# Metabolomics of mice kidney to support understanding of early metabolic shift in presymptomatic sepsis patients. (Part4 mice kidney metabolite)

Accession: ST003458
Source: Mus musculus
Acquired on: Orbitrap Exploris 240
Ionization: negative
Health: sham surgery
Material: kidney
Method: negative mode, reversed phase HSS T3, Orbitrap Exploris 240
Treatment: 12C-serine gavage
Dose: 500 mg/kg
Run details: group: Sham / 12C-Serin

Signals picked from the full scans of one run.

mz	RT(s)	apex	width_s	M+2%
378.065	402	5.7e5	3	35
330.204	402	8.6e5	3	-
295.112	402	8.4e5	3	-
273.146	404	5.2e5	3	-
121.030	404	8.2e5	3	-
316.167	404	6.0e5	3	-
100.934	406	6.5e5	7	-
277.156	406	6.0e6	3	-
555.319	406	7.0e5	3	-
422.078	406	6.2e5	3	-
675.363	407	6.5e5	3	-
360.193	407	6.0e5	3	-
513.254	408	5.9e5	3	7
328.224	409	3.2e6	3	2
442.217	409	1.2e6	3	3
316.167	410	6.5e5	3	-
314.209	410	5.7e5	3	-
277.156	411	6.7e6	5	1
555.319	411	1.1e6	4	6
186.114	411	9.2e5	3	-
422.078	411	7.9e5	5	-
100.934	412	7.3e5	4	-
584.292	412	5.6e5	3	-
506.275	412	4.3e5	3	31
314.209	414	5.1e5	3	-
330.204	414	4.5e5	3	-
289.141	414	4.3e5	3	-
516.286	415	4.3e5	3	-
311.140	416	1.2e6	3	-
617.315	416	5.2e5	3	-
159.066	416	5.0e5	3	-
316.167	416	8.5e5	3	-
202.108	418	1.3e6	3	-
89.024	419	5.2e5	41	-
236.093	420	5.0e5	3	-
342.240	420	1.6e6	3	2
172.098	420	1.3e6	3	-
171.066	420	7.0e5	3	-
173.082	421	8.9e5	3	-
100.934	421	7.9e5	9	-
374.212	423	5.6e5	3	6
557.331	424	5.2e5	3	-
100.934	424	7.0e5	3	-
100.934	426	1.5e6	3	-
376.224	431	5.9e5	3	-
216.124	431	5.3e5	3	-
100.934	432	1.6e6	5	-
239.093	432	4.9e5	3	-
146.939	433	8.3e5	24	-
298.943	434	4.2e6	3	4
138.020	434	8.7e5	3	-
255.066	434	5.2e5	3	-
484.153	436	4.9e5	3	-
100.934	436	1.3e6	3	-
187.098	437	5.7e6	3	1
223.028	438	4.2e5	3	-
171.103	440	9.3e5	3	-
100.934	442	1.5e6	10	-
271.061	442	5.6e5	3	-
344.219	443	1.1e6	3	-
412.206	443	1.0e6	3	-
361.209	443	7.3e5	3	-
298.214	443	6.8e5	3	-
334.190	443	5.3e5	3	30
253.192	443	4.5e5	3	-
625.430	444	6.1e5	3	-
68.996	446	1.5e6	13	-
309.101	446	4.5e5	3	-
201.113	450	5.0e5	5	-
404.186	452	9.2e5	3	-
100.934	456	2.0e6	14	-
309.101	457	4.7e5	3	-
145.931	459	1.4e6	5	-
215.129	461	5.1e5	3	-
299.198	461	4.5e5	3	-
242.176	464	3.0e6	3	-
297.047	464	7.8e5	3	-
413.975	464	5.4e5	3	-
68.996	466	1.6e6	25	-
125.873	468	4.9e5	8	-
145.931	469	3.4e6	5	-
383.982	470	5.2e6	3	10
373.953	470	1.6e6	3	42
100.934	472	3.0e6	10	-
129.936	472	1.1e6	17	4
145.931	474	3.5e6	5	-
293.176	478	8.1e5	3	-
145.931	479	3.7e6	7	-
207.139	481	8.1e5	3	-
68.996	485	1.4e6	11	-
145.931	491	4.7e6	8	-
235.926	491	4.3e6	60	-
221.947	491	3.1e6	47	2
135.902	491	2.5e6	60	-
225.897	491	2.3e6	60	33
177.957	491	1.4e6	47	-
211.918	491	1.2e6	60	-
137.899	491	7.9e5	60	-
167.928	491	7.4e5	60	-
352.853	491	5.2e5	3	-
144.923	491	9.1e5	63	-
100.934	492	3.1e6	24	-
145.931	492	2.6e6	4	-
68.996	496	1.4e6	8	-
458.001	497	2.1e6	3	17
447.972	497	8.7e5	3	48
145.931	499	2.8e6	7	-
394.890	503	4.6e5	84	-
145.931	505	2.1e6	8	-
100.934	506	2.6e6	9	-
265.148	510	3.6e6	3	4
217.866	513	7.7e5	56	-
234.924	513	4.6e5	59	-
297.153	514	1.9e6	8	4
100.934	515	1.8e6	10	-
145.931	516	2.2e6	14	-
224.896	518	4.7e5	50	-
206.973	520	8.4e5	60	-
100.934	521	2.5e6	3	-
125.873	524	1.3e6	57	64
215.868	524	1.2e6	56	-
100.934	526	2.8e6	4	-
68.996	528	2.8e6	9	-
411.305	529	5.1e7	3	4
457.311	529	4.2e7	3	5
823.618	529	1.3e7	3	16
112.986	529	5.9e6	8	-
525.299	529	5.0e6	3	5
447.282	529	4.4e6	3	31
474.301	529	3.9e6	3	4
845.600	529	3.4e6	3	17
479.293	529	3.2e6	5	6
511.230	529	1.5e6	4	8
723.481	529	1.5e6	3	18
202.079	529	1.5e6	4	-
876.530	529	1.3e6	3	14
470.288	529	1.0e6	3	-
859.594	529	8.4e5	3	39
130.944	529	7.9e5	5	-
923.543	529	7.1e5	3	34
552.234	529	6.9e5	3	18
625.223	529	6.7e5	5	32
912.506	529	6.2e5	3	56
543.257	529	5.6e5	3	-
410.299	529	4.8e5	3	-
559.236	529	4.4e5	5	28
657.161	529	4.3e5	5	30
540.234	529	8.1e5	5	12
547.281	529	7.8e5	5	-
536.171	529	6.7e5	5	50
556.228	530	2.0e6	6	17
721.487	530	1.1e6	3	-
309.174	531	5.4e6	4	39
546.199	531	9.0e5	6	-
145.931	537	2.1e6	9	-
532.020	537	1.7e6	3	22
521.991	537	7.0e5	3	47
311.169	537	4.0e6	7	4
125.873	539	1.3e6	13	-
145.931	541	3.3e6	10	-
353.200	543	1.7e6	3	4
436.132	545	8.2e5	4	29
472.109	545	5.1e5	4	59
393.249	545	4.7e5	5	-
100.934	546	3.2e6	21	-
446.161	546	7.3e5	4	-
125.873	550	9.9e5	11	-
421.227	551	4.1e6	4	3
397.227	551	1.2e6	4	-
145.931	552	2.0e6	7	-
100.934	556	2.9e6	9	-
112.986	556	3.3e6	39	-
68.996	556	1.6e6	126	-
441.253	556	7.8e5	4	-
398.072	556	4.4e5	4	61
145.931	560	3.2e6	16	-
100.934	561	2.7e6	5	-
485.279	561	4.9e5	4	-
293.179	565	1.5e6	4	4
325.184	566	4.3e6	7	4
100.934	566	3.2e6	5	-
100.934	570	1.8e6	5	-
100.934	575	2.8e6	5	-
145.931	575	2.3e6	15	-
100.934	587	2.9e6	11	-
145.931	590	2.2e6	3	-
145.931	593	2.3e6	5	-
100.934	596	2.9e6	14	-
337.206	597	5.1e5	5	-
606.039	600	4.4e5	4	32
339.200	601	1.8e6	7	3
328.099	604	5.2e5	3	-
112.986	604	3.0e6	21	-
125.873	606	1.3e6	55	-
100.934	606	3.3e6	6	-
135.902	609	2.4e6	80	-
112.986	612	2.6e6	10	-
100.934	616	3.6e6	7	-
100.934	618	8.3e6	2	-
145.931	618	3.2e6	9	-
144.923	618	2.4e6	4	-
200.859	618	1.3e6	3	-
115.921	618	6.0e5	4	-
200.859	623	1.0e6	3	-
145.931	624	2.9e6	6	-
100.934	624	2.3e6	6	-
125.873	629	1.5e6	146	-
145.931	637	2.4e6	7	-
112.986	637	2.6e6	13	-
100.934	644	3.0e6	3	-
145.931	645	4.0e6	35	-
135.902	645	2.7e6	44	-
100.934	646	3.0e6	10	-
112.986	655	2.6e6	15	-
100.934	656	3.2e6	4	-
100.934	660	2.6e6	3	-
100.934	666	3.1e6	11	-
112.986	674	2.7e6	16	-
100.934	676	3.7e6	3	-
145.931	676	3.5e6	9	-
200.859	676	3.0e6	3	-
352.853	676	9.3e5	3	-
212.911	676	4.6e5	3	-
100.934	682	3.3e6	7	-
112.986	682	2.7e6	60	-
68.996	685	1.3e6	37	-
100.934	696	3.0e6	9	-
100.934	704	8.8e6	2	-
145.931	704	3.0e6	20	-
200.859	704	1.0e6	3	-
115.921	704	6.5e5	3	-
98.939	704	4.8e5	3	-
100.934	716	2.9e6	4	-
100.934	718	1.9e6	3	-
100.934	722	3.5e6	3	-
100.934	724	7.2e6	2	-
145.931	724	5.6e6	8	-
200.859	724	3.0e6	3	-
135.902	724	2.9e6	82	-
144.923	724	2.3e6	3	-
352.853	724	1.2e6	3	-
201.859	724	6.5e5	5	-
145.931	726	2.8e6	5	-
145.931	732	2.6e6	7	-
100.934	733	4.6e6	7	-
100.934	737	4.0e6	12	-
145.931	737	2.9e6	9	-
112.986	748	2.6e6	12	-
100.934	751	3.7e6	5	-
145.931	752	2.7e6	20	-
100.934	762	3.2e6	34	-
200.859	762	4.7e5	3	-
454.135	781	7.0e5	7	62
464.164	781	5.9e5	6	28
112.986	782	2.9e6	58	-
68.996	782	1.4e6	86	-
125.873	789	1.5e6	30	-
100.934	791	3.4e6	12	-
200.859	793	5.0e5	3	-
200.859	799	4.9e6	3	-
145.931	799	3.6e6	35	-
352.853	799	1.0e6	3	-
212.911	799	7.2e5	3	-
100.934	801	3.3e6	6	-
125.873	809	1.4e6	18	-
100.934	810	4.5e6	5	-
145.931	810	3.2e6	7	-
101.934	811	5.2e5	3	-
100.934	816	2.8e6	5	-
145.931	818	3.1e6	19	-
100.934	818	2.6e6	10	-
200.859	818	7.0e5	3	-
112.986	830	2.5e6	24	-
100.934	832	3.3e6	7	-
112.986	840	2.5e6	7	-
100.934	841	4.8e6	8	-
200.859	841	5.2e5	3	-
112.986	843	2.5e6	8	-
100.934	846	1.7e7	3	-
144.923	846	4.1e6	3	-
200.859	846	2.7e6	3	-
101.934	846	2.0e6	3	-
115.921	846	1.3e6	3	-
352.853	846	9.2e5	3	-
116.929	846	8.2e5	3	-
98.939	846	7.6e5	3	-
132.923	846	7.6e5	3	-
99.926	846	6.0e5	3	-
102.932	846	4.9e5	3	-
212.911	846	4.6e5	3	-
145.924	846	4.5e5	3	-
529.803	846	4.3e5	3	-
100.934	851	3.8e6	3	-
125.873	851	1.5e6	57	-
101.934	852	9.5e5	3	-
112.986	853	2.5e6	8	-
116.929	855	6.2e5	6	-
100.934	857	2.9e7	3	-
200.859	857	8.2e6	3	-
144.923	857	7.1e6	3	-
529.803	857	5.5e6	3	-
352.853	857	4.0e6	3	-
129.936	857	3.7e6	9	3
101.934	857	3.3e6	3	-
115.921	857	2.2e6	3	-
515.823	857	1.9e6	3	-
201.859	857	1.8e6	3	-
132.923	857	1.5e6	3	-
98.939	857	1.4e6	3	-
183.856	857	1.3e6	3	-
660.709	857	1.3e6	3	-
338.874	857	1.2e6	3	-
500.785	857	1.2e6	3	-
85.947	857	1.1e6	9	-
527.807	857	1.0e6	3	-
101.941	857	9.8e5	12	-
198.864	857	8.8e5	3	-
212.911	857	8.6e5	3	-
230.869	857	8.6e5	3	-
99.926	857	8.3e5	4	-
102.932	857	7.9e5	3	-
158.939	857	7.7e5	3	-
145.924	857	7.7e5	4	-
199.851	857	7.5e5	3	-
201.867	857	7.1e5	3	-
455.802	857	6.2e5	4	-
114.949	857	5.8e5	3	-
469.781	857	5.8e5	4	-
420.841	857	5.2e5	10	-
202.857	857	5.1e5	5	-
350.858	857	5.0e5	3	-
202.929	857	4.3e5	5	-
100.934	864	2.1e7	3	-
144.924	864	5.0e6	3	-
200.859	864	4.1e6	3	-
529.803	864	2.7e6	3	-
352.854	864	1.6e6	3	-
115.921	864	1.4e6	3	-
98.939	864	1.1e6	3	-
515.823	864	9.0e5	3	-
201.859	864	8.2e5	4	-
183.856	864	7.7e5	3	-
132.923	864	6.2e5	4	-
145.924	864	6.1e5	3	-
134.895	864	5.9e5	3	-
527.808	864	5.2e5	4	-
338.874	864	4.9e5	3	-
102.932	864	4.8e5	3	-
660.710	864	4.5e5	6	-
412.192	867	1.2e6	13	5
100.934	881	2.3e6	3	-
100.934	884	5.5e6	5	-
100.934	890	2.3e6	3	-
100.934	893	2.4e6	3	-
100.934	896	3.7e6	5	-
